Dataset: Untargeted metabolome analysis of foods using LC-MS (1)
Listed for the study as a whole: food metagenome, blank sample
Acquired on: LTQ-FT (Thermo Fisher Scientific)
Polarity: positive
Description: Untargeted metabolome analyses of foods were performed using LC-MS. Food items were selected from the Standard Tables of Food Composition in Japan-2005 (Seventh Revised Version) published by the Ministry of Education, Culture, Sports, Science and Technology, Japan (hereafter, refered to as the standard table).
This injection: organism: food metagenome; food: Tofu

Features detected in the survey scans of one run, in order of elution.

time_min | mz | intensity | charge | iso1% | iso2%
65.10 | 911.508 | 2.2e4 | - | - | -
65.13 | 964.816 | 3.0e4 | - | - | -
65.13 | 911.498 | 2.2e4 | - | - | -
65.17 | 996.436 | 4.8e4 | - | - | -
65.20 | 459.385 | 5.0e4 | - | - | -
65.20 | 581.386 | 4.0e4 | 1 | 47 | -
65.20 | 779.460 | 2.3e4 | - | - | -
65.20 | 847.065 | 1.9e4 | - | - | -
65.25 | 763.466 | 7.0e4 | 1 | 44 | -
65.25 | 767.499 | 6.0e4 | 1 | 49 | -
65.25 | 460.389 | 4.1e4 | - | - | -
65.25 | 562.948 | 3.1e4 | - | - | -
65.25 | 928.518 | 2.7e4 | - | - | -
65.25 | 942.273 | 2.2e4 | - | - | -
65.25 | 1315.637 | 2.2e4 | - | - | -
65.25 | 1122.363 | 2.1e4 | - | - | -
65.25 | 945.973 | 1.9e4 | - | - | -
65.29 | 423.363 | 1.2e5 | 1 | 35 | -
65.29 | 944.125 | 5.7e4 | - | - | -
65.29 | 500.411 | 4.7e4 | - | - | -
65.29 | 512.256 | 4.7e4 | - | - | -
65.29 | 482.403 | 4.0e4 | - | - | -
65.29 | 964.009 | 4.0e4 | - | - | -
65.29 | 519.205 | 3.0e4 | - | - | -
65.29 | 748.640 | 2.2e4 | - | - | -
65.29 | 800.480 | 2.1e4 | - | - | -
65.29 | 333.263 | 1.9e4 | - | - | -
65.32 | 1073.567 | 2.9e4 | - | - | -
65.32 | 322.186 | 2.5e4 | - | - | -
65.32 | 846.060 | 2.1e4 | - | - | -
65.36 | 996.444 | 1.5e5 | 1 | 77 | -
65.36 | 519.741 | 9.9e4 | 2 | 57 | -
65.36 | 1038.465 | 5.4e4 | - | - | -
65.36 | 1044.451 | 3.4e4 | - | - | -
65.40 | 963.005 | 1.5e5 | - | - | -
65.40 | 981.490 | 3.6e4 | - | - | -
65.40 | 541.255 | 3.6e4 | - | - | -
65.44 | 316.285 | 7.5e4 | - | - | -
65.48 | 970.495 | 1.4e5 | 2 | 102 | -
65.48 | 966.516 | 3.6e4 | - | - | -
65.48 | 949.530 | 3.2e4 | - | - | -
65.51 | 951.176 | 3.4e4 | - | - | -
65.51 | 938.777 | 2.3e4 | - | - | -
65.54 | 612.644 | 5.3e4 | - | - | -
65.54 | 675.747 | 3.5e4 | - | - | -
65.54 | 839.159 | 3.2e4 | - | - | -
65.54 | 947.797 | 3.0e4 | - | - | -
65.54 | 948.054 | 2.5e4 | - | - | -
65.54 | 939.709 | 2.4e4 | 3 | 117 | -
65.57 | 942.366 | 7.4e4 | 3 | 159 | -
65.57 | 967.429 | 7.1e4 | - | - | -
65.57 | 945.966 | 6.6e4 | - | - | -
65.57 | 941.933 | 6.3e4 | 3 | 106 | -
65.57 | 942.104 | 6.1e4 | - | - | -
65.57 | 677.018 | 5.5e4 | - | - | -
65.57 | 188.914 | 5.1e4 | - | - | -
65.57 | 947.964 | 3.1e4 | - | - | -
65.57 | 940.991 | 3.1e4 | - | - | -
65.57 | 937.752 | 2.7e4 | - | - | -
65.60 | 945.201 | 1.3e5 | - | - | -
65.60 | 953.367 | 1.2e5 | - | - | -
65.60 | 945.021 | 1.2e5 | - | - | -
65.60 | 942.877 | 1.1e5 | - | - | -
65.60 | 562.070 | 8.0e4 | - | - | -
65.60 | 940.552 | 7.2e4 | - | - | -
65.60 | 927.799 | 6.4e4 | - | - | -
65.60 | 941.846 | 5.5e4 | 3 | 111 | -
65.60 | 408.279 | 4.6e4 | - | - | -
65.60 | 939.535 | 4.4e4 | - | - | -
65.60 | 946.064 | 4.3e4 | - | - | -
65.60 | 946.147 | 4.0e4 | - | - | -
65.60 | 952.853 | 3.9e4 | - | - | -
65.60 | 1235.682 | 3.9e4 | - | - | -
65.60 | 422.259 | 3.3e4 | - | - | -
65.60 | 940.821 | 3.0e4 | 3 | 137 | -
65.60 | 357.246 | 3.0e4 | - | - | -
65.60 | 939.281 | 2.7e4 | - | - | -
65.60 | 940.221 | 2.6e4 | 2 | 132 | -
65.60 | 939.795 | 2.6e4 | 3 | 104 | -
65.65 | 188.713 | 1.4e5 | - | - | -
65.65 | 941.537 | 1.3e5 | - | - | -
65.65 | 942.791 | 1.0e5 | - | - | -
65.65 | 613.858 | 9.6e4 | - | - | -
65.65 | 945.889 | 8.2e4 | - | - | -
65.65 | 965.515 | 7.4e4 | - | - | -
65.65 | 843.092 | 7.3e4 | - | - | -
65.65 | 562.951 | 7.2e4 | - | - | -
65.65 | 517.718 | 7.1e4 | - | - | -
65.65 | 939.539 | 6.6e4 | - | - | -
65.65 | 748.639 | 6.3e4 | - | - | -
65.65 | 942.019 | 5.8e4 | - | - | -
65.65 | 610.566 | 4.2e4 | - | - | -
65.65 | 941.251 | 3.4e4 | 2 | 141 | -
65.65 | 949.962 | 2.8e4 | - | - | -
65.65 | 939.970 | 2.7e4 | 3 | 112 | -
65.65 | 939.371 | 2.5e4 | 2 | 71 | -
65.65 | 948.145 | 2.3e4 | - | - | -
65.65 | 936.566 | 2.1e4 | - | - | -
65.65 | 949.008 | 2.0e4 | - | - | -
65.70 | 948.522 | 1.5e5 | - | - | -
65.70 | 945.112 | 1.2e5 | - | - | -
65.70 | 945.803 | 1.0e5 | 2 | 59 | -
65.70 | 614.736 | 8.2e4 | - | - | -
65.70 | 560.321 | 5.1e4 | - | - | -
65.70 | 563.830 | 4.8e4 | - | - | -
65.70 | 940.903 | 4.7e4 | - | - | -
65.70 | 1120.595 | 4.6e4 | - | - | -
65.70 | 941.079 | 4.2e4 | - | - | -
65.70 | 947.017 | 3.6e4 | - | - | -
65.70 | 938.345 | 3.3e4 | - | - | -
65.70 | 946.799 | 2.7e4 | - | - | -
65.70 | 948.833 | 2.7e4 | - | - | -
65.70 | 938.684 | 2.5e4 | 2 | 119 | -
65.70 | 950.402 | 2.4e4 | - | - | -
65.76 | 1120.615 | 5.8e4 | - | - | -
65.76 | 950.193 | 5.7e4 | - | - | -
65.76 | 1127.637 | 5.2e4 | - | - | -
65.76 | 941.334 | 4.3e4 | 3 | 122 | -
65.76 | 613.686 | 3.6e4 | - | - | -
65.76 | 951.449 | 2.4e4 | - | - | -
65.76 | 996.454 | 2.2e4 | - | - | -
65.76 | 937.158 | 2.0e4 | - | - | -
65.76 | 949.178 | 1.9e4 | - | - | -
65.79 | 378.250 | 3.2e4 | - | - | -
65.79 | 953.023 | 1.9e4 | - | - | -
65.83 | 963.014 | 1.3e5 | 2 | 63 | -
65.87 | 511.756 | 7.7e4 | 2 | 60 | -
65.87 | 971.995 | 6.0e4 | - | - | -
65.90 | 540.257 | 6.2e4 | 2 | 96 | -
65.90 | 519.743 | 3.6e4 | 2 | 70 | -
65.90 | 966.513 | 3.5e4 | - | - | -
65.90 | 809.435 | 2.0e4 | - | - | -
65.93 | 927.500 | 9.7e4 | 1 | 58 | -
65.97 | 519.739 | 3.8e4 | 2 | 66 | -
65.97 | 1044.475 | 2.0e4 | - | - | -
65.97 | 633.402 | 1.9e4 | - | - | -
66.00 | 957.508 | 1.4e5 | 1 | 49 | -
66.00 | 765.448 | 1.9e4 | - | - | -
66.03 | 955.492 | 6.1e4 | 1 | 59 | -
66.03 | 541.210 | 5.1e4 | 1 | 27 | -
66.15 | 939.499 | 2.5e4 | 1 | 60 | -
66.20 | 1029.531 | 9.7e4 | 1 | 58 | 20
66.20 | 811.450 | 6.1e4 | 1 | 49 | 23
66.20 | 1013.290 | 2.5e4 | - | - | -
66.23 | 853.461 | 1.3e5 | 1 | 44 | 27
66.23 | 1101.549 | 8.7e4 | 1 | 62 | -
66.31 | 1071.541 | 3.3e4 | - | - | -
66.34 | 925.498 | 2.0e4 | - | - | -
66.42 | 1072.542 | 1.9e4 | - | - | -
66.53 | 999.518 | 2.4e4 | 1 | 55 | -
66.56 | 501.144 | 3.5e4 | 1 | 28 | -
66.56 | 1129.577 | 2.0e4 | 1 | 66 | 27
66.60 | 960.542 | 4.8e4 | 1 | 50 | -
66.60 | 1045.559 | 4.7e4 | 1 | 54 | 19
66.67 | 1055.545 | 4.1e4 | 1 | 55 | 38
66.71 | 975.514 | 2.0e4 | - | - | -
66.71 | 1115.566 | 1.9e4 | - | - | -
66.78 | 767.458 | 3.3e4 | 1 | 40 | 8
66.81 | 928.527 | 3.1e4 | 1 | 81 | -
66.85 | 391.285 | 4.5e4 | - | - | -
66.85 | 457.368 | 2.6e4 | 1 | 32 | -
66.92 | 1073.553 | 4.6e4 | 1 | 62 | 31
66.95 | 1043.547 | 7.8e4 | 1 | 61 | -
66.95 | 749.447 | 2.5e4 | - | - | -
66.95 | 731.436 | 2.0e4 | 1 | 43 | -
66.99 | 658.320 | 9.6e4 | 2 | 66 | -
66.99 | 1015.547 | 4.9e4 | 1 | 62 | -
66.99 | 622.306 | 4.2e4 | 2 | 71 | -
67.03 | 979.492 | 2.8e4 | 1 | 56 | -
67.03 | 518.744 | 2.6e4 | 1 | 29 | -
67.03 | 1315.636 | 2.4e4 | 1 | 73 | -
67.03 | 526.729 | 2.2e4 | 2 | 65 | -
67.06 | 925.482 | 2.8e4 | 1 | 59 | -
67.10 | 536.431 | 3.5e4 | 1 | 33 | -
67.14 | 1103.561 | 3.6e4 | 1 | 53 | -
67.18 | 795.454 | 2.2e4 | 1 | 44 | -
67.22 | 883.469 | 8.3e4 | 1 | 55 | 16
67.22 | 1046.554 | 6.9e4 | 1 | 63 | 20
67.22 | 1011.518 | 2.5e4 | 1 | 71 | -
67.22 | 1083.429 | 2.5e4 | 1 | 62 | -
67.25 | 1051.514 | 2.1e4 | 1 | 53 | -
67.32 | 1086.558 | 1.0e5 | 1 | 37 | -
67.36 | 1001.534 | 8.1e4 | 1 | 54 | 20
67.36 | 1077.552 | 2.2e4 | 1 | 57 | -
67.39 | 899.502 | 1.1e5 | 1 | 58 | 17
67.39 | 679.325 | 9.1e4 | 2 | 73 | -
67.43 | 939.496 | 5.1e4 | - | - | -
67.49 | 935.498 | 4.3e4 | 1 | 57 | -
67.49 | 497.251 | 3.9e4 | - | - | -
67.52 | 940.481 | 9.2e4 | 2 | 100 | -
67.52 | 504.736 | 7.1e4 | 2 | 48 | -
67.52 | 961.493 | 5.4e4 | - | - | -
67.52 | 797.473 | 3.6e4 | 1 | 39 | -
67.57 | 460.391 | 6.3e4 | - | - | -
67.57 | 747.085 | 3.7e4 | - | - | -
67.62 | 912.965 | 5.3e4 | - | - | -
67.62 | 967.419 | 4.5e4 | - | - | -
67.62 | 519.210 | 3.9e4 | - | - | -
67.62 | 727.443 | 3.8e4 | - | - | -
67.62 | 560.318 | 3.5e4 | - | - | -
67.62 | 561.193 | 3.2e4 | - | - | -
67.62 | 610.562 | 3.2e4 | - | - | -
67.62 | 839.164 | 2.6e4 | - | - | -
67.62 | 518.834 | 2.4e4 | - | - | -
67.62 | 912.404 | 2.2e4 | - | - | -
67.62 | 934.495 | 2.0e4 | - | - | -
67.62 | 182.911 | 1.9e4 | - | - | -
67.67 | 913.776 | 1.1e5 | 1 | 65 | -
67.67 | 581.385 | 1.1e5 | 1 | 33 | -
67.67 | 913.238 | 1.0e5 | - | - | -
67.67 | 591.427 | 9.1e4 | 1 | 45 | -
67.67 | 913.876 | 7.9e4 | 3 | 91 | -
67.67 | 914.137 | 7.9e4 | 1 | 44 | -
67.67 | 913.968 | 7.7e4 | 1 | 51 | -
67.67 | 914.052 | 7.4e4 | 1 | 47 | -
67.67 | 1191.631 | 7.1e4 | 1 | 90 | -
67.67 | 918.544 | 6.5e4 | - | - | -
67.67 | 1045.558 | 5.4e4 | 1 | 77 | -
67.67 | 964.824 | 5.3e4 | - | - | -
67.67 | 614.739 | 5.2e4 | - | - | -
67.67 | 562.952 | 5.1e4 | - | - | -
67.67 | 677.021 | 4.7e4 | - | - | -
67.67 | 912.804 | 4.6e4 | 3 | 157 | -
67.67 | 750.202 | 4.6e4 | - | - | -
67.67 | 912.490 | 4.5e4 | - | - | -
67.67 | 1120.599 | 4.3e4 | - | - | -
67.67 | 516.969 | 4.1e4 | - | - | -
67.67 | 182.710 | 4.0e4 | - | - | -
67.67 | 1124.093 | 3.2e4 | - | - | -
67.67 | 464.390 | 2.9e4 | - | - | -
67.67 | 615.786 | 2.6e4 | - | - | -
67.67 | 563.832 | 2.6e4 | - | - | -
67.67 | 440.269 | 2.3e4 | - | - | -
67.67 | 912.325 | 2.2e4 | - | - | -
67.70 | 500.411 | 1.6e5 | 1 | 37 | -
67.70 | 482.400 | 1.1e5 | 1 | 34 | -
67.70 | 1191.615 | 8.6e4 | 1 | 75 | -
67.70 | 749.451 | 7.7e4 | 1 | 56 | -
67.70 | 1045.568 | 6.0e4 | 1 | 69 | -
67.70 | 612.641 | 5.3e4 | - | - | -
67.70 | 1041.559 | 5.3e4 | - | - | -
67.70 | 562.070 | 4.8e4 | - | - | -
67.70 | 912.885 | 4.6e4 | - | - | -
67.70 | 731.438 | 3.6e4 | - | - | -
67.70 | 713.430 | 2.9e4 | - | - | -
67.70 | 1013.437 | 2.8e4 | - | - | -
67.70 | 767.322 | 2.3e4 | - | - | -
67.70 | 562.511 | 2.2e4 | - | - | -
67.74 | 932.487 | 1.2e5 | 2 | 106 | -
67.74 | 843.098 | 6.4e4 | - | - | -
67.74 | 1003.518 | 6.2e4 | 1 | 71 | -
67.74 | 912.643 | 3.4e4 | - | - | -
67.74 | 912.724 | 3.0e4 | 3 | 211 | -
67.74 | 951.478 | 2.9e4 | - | - | -
67.74 | 640.419 | 2.9e4 | - | - | -
67.74 | 847.061 | 2.8e4 | - | - | -
67.74 | 318.301 | 2.7e4 | - | - | -
67.74 | 845.078 | 2.6e4 | - | - | -
67.74 | 508.437 | 2.4e4 | - | - | -
67.74 | 911.764 | 2.3e4 | - | - | -
67.74 | 1069.569 | 2.1e4 | - | - | -
67.78 | 931.559 | 4.7e4 | - | - | -
67.78 | 961.996 | 4.6e4 | 2 | 78 | -
67.78 | 1127.634 | 3.7e4 | - | - | -
67.78 | 675.752 | 3.2e4 | - | - | -
67.78 | 518.464 | 2.1e4 | - | - | -
67.81 | 927.533 | 8.5e4 | 1 | 54 | -
67.81 | 915.789 | 1.9e4 | - | - | -
67.84 | 617.295 | 3.4e4 | 1 | 44 | -
67.84 | 298.274 | 3.3e4 | - | - | -
67.88 | 496.748 | 6.5e4 | - | - | -
67.88 | 198.185 | 1.8e4 | - | - | -
67.96 | 986.540 | 3.3e4 | - | - | -
67.96 | 313.238 | 2.9e4 | - | - | -
68.00 | 765.440 | 3.2e4 | - | - | -
68.03 | 955.489 | 3.0e4 | 1 | 33 | -
68.03 | 954.479 | 1.9e4 | - | - | -
68.07 | 633.401 | 1.1e5 | 1 | 36 | -
68.07 | 615.390 | 7.2e4 | 1 | 38 | -
68.07 | 811.450 | 5.2e4 | 1 | 51 | 21
68.07 | 923.501 | 4.2e4 | 1 | 50 | 34
68.07 | 941.291 | 2.3e4 | - | - | -
68.07 | 603.426 | 2.1e4 | 1 | 43 | -
68.10 | 779.460 | 6.6e4 | 1 | 50 | -
68.10 | 439.358 | 3.8e4 | 1 | 32 | -
68.10 | 597.378 | 3.3e4 | 1 | 44 | -
68.13 | 1001.535 | 5.2e4 | 1 | 53 | -
68.13 | 1102.554 | 2.6e4 | 1 | 101 | -
68.17 | 927.502 | 1.4e5 | 1 | 57 | 21
68.24 | 883.469 | 4.1e4 | 1 | 54 | -
68.24 | 705.421 | 3.7e4 | 1 | 33 | -
68.24 | 837.467 | 2.8e4 | 1 | 40 | -
68.24 | 687.411 | 2.5e4 | 1 | 34 | -
68.27 | 1130.584 | 2.5e4 | 1 | 49 | -
68.30 | 1113.550 | 1.6e5 | 1 | 58 | 24
68.30 | 1095.540 | 5.1e4 | 1 | 61 | -
68.30 | 651.412 | 2.6e4 | - | - | -
68.30 | 937.513 | 2.1e4 | - | - | -
68.34 | 518.733 | 3.3e4 | - | - | -
68.38 | 1099.555 | 8.0e4 | 2 | 100 | -
68.38 | 510.747 | 7.5e4 | 2 | 57 | -
68.38 | 679.328 | 7.4e4 | 2 | 66 | -
68.38 | 979.477 | 2.1e4 | 1 | 52 | -
68.43 | 941.297 | 1.6e5 | - | - | -
68.43 | 539.247 | 6.4e4 | 2 | 58 | -
68.43 | 963.498 | 4.2e4 | - | - | -
68.43 | 1033.013 | 3.6e4 | - | - | -
68.43 | 188.310 | 2.7e4 | - | - | -
68.43 | 942.908 | 2.3e4 | - | - | -
68.43 | 943.175 | 2.0e4 | - | - | -
68.47 | 968.474 | 6.8e4 | 2 | 71 | -
68.47 | 941.161 | 6.5e4 | - | - | -
68.47 | 941.844 | 6.3e4 | - | - | -
68.47 | 941.934 | 5.3e4 | - | - | -
68.47 | 960.496 | 5.0e4 | 2 | 120 | -
68.47 | 942.219 | 4.5e4 | - | - | -
68.47 | 942.018 | 4.4e4 | - | - | -
68.47 | 1069.565 | 4.2e4 | 1 | 66 | -
68.47 | 942.795 | 4.0e4 | 2 | 92 | -
68.47 | 942.112 | 3.7e4 | - | - | -
68.47 | 943.091 | 2.5e4 | - | - | -
68.47 | 940.777 | 2.5e4 | - | - | -
68.47 | 940.519 | 2.2e4 | - | - | -
68.51 | 1040.504 | 8.3e4 | - | - | -
68.51 | 1231.620 | 7.0e4 | 1 | 67 | -
68.51 | 1112.521 | 6.0e4 | - | - | -
68.51 | 749.398 | 4.0e4 | - | - | -
68.51 | 614.738 | 4.0e4 | - | - | -
68.51 | 562.951 | 3.9e4 | - | - | -
68.51 | 582.772 | 2.9e4 | - | - | -
68.51 | 1087.130 | 2.8e4 | - | - | -
68.51 | 540.749 | 2.6e4 | 2 | 75 | -
68.51 | 1084.908 | 2.4e4 | - | - | -
68.57 | 1061.561 | 8.2e4 | 1 | 60 | -
68.57 | 1086.271 | 7.2e4 | - | - | -
68.57 | 1086.086 | 6.3e4 | - | - | -
68.57 | 1085.202 | 4.6e4 | - | - | -
68.57 | 962.239 | 3.8e4 | - | - | -
68.57 | 923.500 | 3.8e4 | 1 | 64 | -
68.57 | 1087.015 | 3.6e4 | 1 | 54 | -
68.57 | 562.070 | 3.6e4 | - | - | -
68.57 | 517.715 | 3.4e4 | - | - | -
68.57 | 967.409 | 3.0e4 | - | - | -
68.57 | 1107.537 | 2.9e4 | - | - | -
68.57 | 561.193 | 2.8e4 | - | - | -
68.57 | 483.723 | 2.7e4 | - | - | -
68.57 | 761.452 | 2.0e4 | - | - | -
68.62 | 964.822 | 4.8e4 | - | - | -
68.62 | 560.321 | 3.3e4 | - | - | -
68.62 | 967.426 | 3.3e4 | - | - | -
68.62 | 516.971 | 3.0e4 | - | - | -
68.62 | 673.219 | 2.8e4 | - | - | -
68.62 | 610.564 | 2.4e4 | - | - | -
68.62 | 888.465 | 2.1e4 | - | - | -
68.66 | 797.225 | 8.9e4 | - | - | -
68.66 | 797.716 | 7.7e4 | - | - | -
68.66 | 635.418 | 6.2e4 | - | - | -
68.66 | 843.093 | 5.1e4 | - | - | -
68.66 | 797.101 | 4.4e4 | - | - | -
68.66 | 799.325 | 3.9e4 | - | - | -
68.66 | 677.019 | 3.1e4 | - | - | -
68.66 | 796.826 | 2.8e4 | 3 | 184 | -
68.66 | 796.945 | 2.7e4 | - | - | -
68.66 | 798.214 | 2.5e4 | - | - | -
68.66 | 266.233 | 2.2e4 | - | - | -
68.66 | 796.704 | 2.1e4 | - | - | -
68.66 | 796.273 | 2.1e4 | 2 | 114 | -
68.71 | 798.269 | 4.7e4 | - | - | -
68.71 | 797.779 | 3.8e4 | - | - | -
68.71 | 159.499 | 3.8e4 | - | - | -
68.71 | 798.648 | 3.4e4 | - | - | -
68.71 | 750.203 | 3.1e4 | - | - | -
68.71 | 1127.622 | 3.0e4 | - | - | -
68.71 | 797.836 | 2.8e4 | - | - | -
68.71 | 796.581 | 2.2e4 | - | - | -
68.71 | 360.238 | 1.9e4 | - | - | -
68.76 | 816.447 | 5.6e4 | 2 | 102 | -
68.76 | 819.454 | 5.4e4 | - | - | -
68.76 | 824.433 | 4.8e4 | 2 | 93 | -
68.76 | 467.226 | 4.5e4 | 2 | 36 | -
68.76 | 835.429 | 2.7e4 | - | - | -
68.76 | 468.227 | 2.1e4 | - | - | -
68.79 | 438.725 | 3.7e4 | 2 | 53 | -
68.79 | 897.385 | 3.0e4 | 1 | 35 | -
68.90 | 583.401 | 8.3e4 | 1 | 34 | -
68.90 | 741.424 | 5.2e4 | 1 | 37 | -
68.90 | 1067.545 | 4.8e4 | 1 | 58 | -
68.90 | 1084.567 | 2.9e4 | - | - | -
68.96 | 1155.566 | 1.6e5 | 1 | 60 | 25
69.02 | 679.325 | 1.5e5 | 2 | 78 | -
69.02 | 615.282 | 1.4e5 | 1 | 40 | 8
69.02 | 1358.649 | 2.5e4 | - | - | -
69.02 | 1171.558 | 2.3e4 | 1 | 75 | -
69.07 | 959.517 | 2.5e4 | - | - | -
69.16 | 1102.554 | 3.0e4 | 1 | 79 | -
69.35 | 1101.549 | 4.7e4 | - | - | -
69.38 | 881.489 | 4.4e4 | 1 | 43 | -
69.42 | 1117.580 | 5.5e4 | 1 | 56 | 23
69.45 | 985.539 | 5.0e4 | 1 | 53 | -
69.49 | 1039.548 | 4.2e4 | 1 | 53 | 15
